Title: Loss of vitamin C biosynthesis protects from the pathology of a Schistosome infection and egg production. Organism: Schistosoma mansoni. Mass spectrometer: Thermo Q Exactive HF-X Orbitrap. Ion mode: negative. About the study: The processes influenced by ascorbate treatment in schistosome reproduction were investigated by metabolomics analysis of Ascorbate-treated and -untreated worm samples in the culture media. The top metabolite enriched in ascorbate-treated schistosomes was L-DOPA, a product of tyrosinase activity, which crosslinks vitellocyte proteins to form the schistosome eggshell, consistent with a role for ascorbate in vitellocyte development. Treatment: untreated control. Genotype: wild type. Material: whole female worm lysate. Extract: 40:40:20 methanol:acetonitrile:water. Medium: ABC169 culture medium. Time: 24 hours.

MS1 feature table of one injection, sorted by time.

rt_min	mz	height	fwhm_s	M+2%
9.22	448.004	9.7e5	14	-
9.22	316.954	3.8e5	10	-
9.22	179.014	3.3e5	46	-
9.22	567.963	2.4e5	13	-
9.22	315.958	1.2e5	9	-
9.24	115.004	1.7e6	6	-
9.24	74.025	5.6e5	137	-
9.24	160.025	2.0e5	13	-
9.24	425.855	1.6e5	21	-
9.24	583.937	1.3e5	13	-
9.24	179.035	1.2e5	11	-
9.24	157.014	1.2e5	6	-
9.26	94.981	2.7e6	7	-
9.26	191.020	8.0e5	95	-
9.26	234.914	4.2e5	10	-
9.26	165.015	3.4e5	16	-
9.26	255.157	1.7e5	56	-
9.26	255.225	1.6e5	7	-
9.26	312.891	1.3e5	6	-
9.26	222.008	1.2e5	17	-
9.28	252.924	3.2e5	11	-
9.28	132.985	3.0e5	8	-
9.28	210.029	1.8e5	9	-
9.28	202.036	1.4e5	8	-
9.30	89.026	3.5e5	9	-
9.30	166.015	1.1e5	29	-
9.32	165.059	5.2e5	20	-
9.32	122.025	2.8e5	406	-
9.32	392.943	2.8e5	23	-
9.36	114.056	3.0e6	17	-
9.36	289.033	9.4e5	15	-
9.36	425.081	7.6e5	21	-
9.36	298.932	1.3e5	39	-
9.36	241.012	1.1e5	17	-
9.36	137.967	1.1e5	17	-
9.39	101.024	2.6e6	11	-
9.39	165.016	2.8e5	10	-
9.41	101.061	1.9e6	11	-
9.43	103.004	1.0e6	9	-
9.43	165.015	4.9e5	13	-
